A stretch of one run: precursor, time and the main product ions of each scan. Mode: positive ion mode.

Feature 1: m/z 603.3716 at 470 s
200.950: 14
216.924: 16
307.265: 9
537.330: 185
537.834: 85
538.334: 19
603.371: 999

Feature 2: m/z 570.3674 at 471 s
307.261: 60
537.332: 999
537.834: 504
538.335: 178
538.835: 65

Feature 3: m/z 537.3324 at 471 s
307.263: 17
537.332: 999

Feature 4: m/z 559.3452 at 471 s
307.261: 15
559.345: 999

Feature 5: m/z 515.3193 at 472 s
307.261: 20
515.318: 999

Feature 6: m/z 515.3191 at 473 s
89.058: 5
307.262: 13
515.318: 999

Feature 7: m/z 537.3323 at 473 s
128.950: 13
133.087: 11
200.949: 32
471.293: 39
471.794: 25
472.297: 17
537.332: 999

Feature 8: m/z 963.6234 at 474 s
963.623: 999

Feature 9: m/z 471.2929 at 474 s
95.084: 16
121.098: 8
200.950: 15
218.099: 11
243.120: 12
287.152: 12
307.268: 18
338.229: 8
463.249: 19
468.791: 7
471.292: 999

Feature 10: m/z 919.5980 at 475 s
919.598: 999

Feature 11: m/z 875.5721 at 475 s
875.572: 999

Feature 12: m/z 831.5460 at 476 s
831.546: 999

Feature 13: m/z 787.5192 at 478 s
787.519: 999

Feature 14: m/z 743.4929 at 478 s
743.493: 999

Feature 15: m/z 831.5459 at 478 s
226.951: 9
743.494: 6
829.540: 5
831.546: 999

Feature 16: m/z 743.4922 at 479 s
743.492: 999

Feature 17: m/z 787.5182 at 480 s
200.951: 19
226.949: 10
378.913: 10
514.888: 5
655.441: 7
785.502: 12
787.518: 999

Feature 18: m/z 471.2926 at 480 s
128.955: 29
196.931: 26
200.954: 41
471.292: 999

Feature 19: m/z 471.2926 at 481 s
200.951: 154
216.918: 93
471.293: 999

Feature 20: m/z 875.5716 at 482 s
875.571: 999

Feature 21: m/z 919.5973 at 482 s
200.953: 17
226.951: 31
304.260: 16
308.263: 10
310.922: 9
584.808: 11
644.017: 21
787.524: 48
788.510: 15
919.596: 999

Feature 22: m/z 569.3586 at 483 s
567.387: 999
569.360: 252

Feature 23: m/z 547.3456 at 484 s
119.084: 6
283.263: 44
284.267: 11
307.264: 16
545.401: 6
547.345: 999

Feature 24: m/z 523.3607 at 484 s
243.119: 8
283.263: 43
284.264: 10
523.361: 999

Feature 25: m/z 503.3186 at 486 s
133.086: 6
283.262: 57
284.267: 10
503.319: 999

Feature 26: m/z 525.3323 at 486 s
283.262: 35
523.360: 432
525.332: 999

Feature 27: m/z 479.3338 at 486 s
64.977: 13
89.059: 15
133.084: 24
158.962: 12
216.921: 14
283.263: 297
284.269: 48
479.335: 999

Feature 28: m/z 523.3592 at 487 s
231.121: 91
523.360: 999

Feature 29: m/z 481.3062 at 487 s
90.977: 7
283.265: 40
284.262: 7
479.334: 50
481.305: 999

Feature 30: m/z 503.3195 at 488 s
128.951: 21
283.256: 15
284.261: 18
501.385: 30
503.319: 999

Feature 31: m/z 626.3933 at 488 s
216.922: 7
226.950: 6
309.277: 31
311.292: 7
394.978: 8
478.995: 7
541.005: 11
559.021: 10
623.031: 158
624.035: 38
626.392: 999

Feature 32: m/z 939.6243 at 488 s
200.951: 7
216.924: 5
226.950: 12
283.261: 11
284.267: 7
939.625: 999

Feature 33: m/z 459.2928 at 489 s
456.442: 51
459.293: 999

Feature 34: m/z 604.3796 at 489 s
200.952: 7
309.278: 25
582.679: 5
583.021: 6
604.379: 999

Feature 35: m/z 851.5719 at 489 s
851.572: 999

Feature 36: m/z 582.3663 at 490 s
309.278: 32
310.282: 8
582.366: 999

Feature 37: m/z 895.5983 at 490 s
158.963: 15
216.922: 14
226.953: 36
284.264: 6
294.934: 7
352.911: 8
362.922: 7
420.828: 6
420.883: 6
807.559: 6
808.538: 7
852.193: 11
852.532: 15
852.867: 9
891.568: 7
892.569: 7
893.541: 7
895.597: 999

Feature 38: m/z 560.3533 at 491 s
309.278: 22
310.282: 7
560.353: 999

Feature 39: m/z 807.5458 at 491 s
807.545: 999

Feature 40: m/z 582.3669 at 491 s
158.960: 13
200.950: 9
309.278: 35
311.298: 9
516.328: 11
582.367: 999

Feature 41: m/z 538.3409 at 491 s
309.279: 34
310.281: 11
538.340: 999

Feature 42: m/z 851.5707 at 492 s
133.085: 17
158.963: 26
174.952: 18
200.953: 19
226.952: 46
307.265: 34
378.914: 24
538.337: 14
719.492: 17
808.161: 17
808.496: 34
808.847: 26
809.176: 16
818.509: 25
819.007: 17
849.523: 26
851.571: 999

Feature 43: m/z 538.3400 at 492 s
200.950: 9
309.277: 30
310.279: 7
538.339: 999

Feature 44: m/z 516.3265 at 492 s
309.278: 38
310.283: 8
516.326: 999

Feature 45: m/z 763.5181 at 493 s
226.952: 6
763.518: 999

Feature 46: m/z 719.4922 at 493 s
719.492: 999

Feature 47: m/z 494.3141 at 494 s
309.278: 33
310.279: 10
494.313: 999

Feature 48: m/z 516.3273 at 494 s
128.952: 11
133.087: 7
309.278: 33
310.284: 10
437.238: 5
514.338: 6
516.326: 999

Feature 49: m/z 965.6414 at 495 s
309.276: 6
965.641: 999

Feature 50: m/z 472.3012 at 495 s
64.977: 24
200.952: 35
271.149: 14
309.278: 86
310.286: 17
472.300: 999

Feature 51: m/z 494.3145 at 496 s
90.976: 54
128.950: 59
226.948: 58
309.281: 60
494.312: 999

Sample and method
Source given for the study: Marine Sediment
Acquired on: impact
Sample: material: marine reef sediment; method: C18 RP-UHPLC, positive mode, Bruker maXis Impact; extract: 50% methanol
Dataset: SEED Sediment Samples Dec 2018
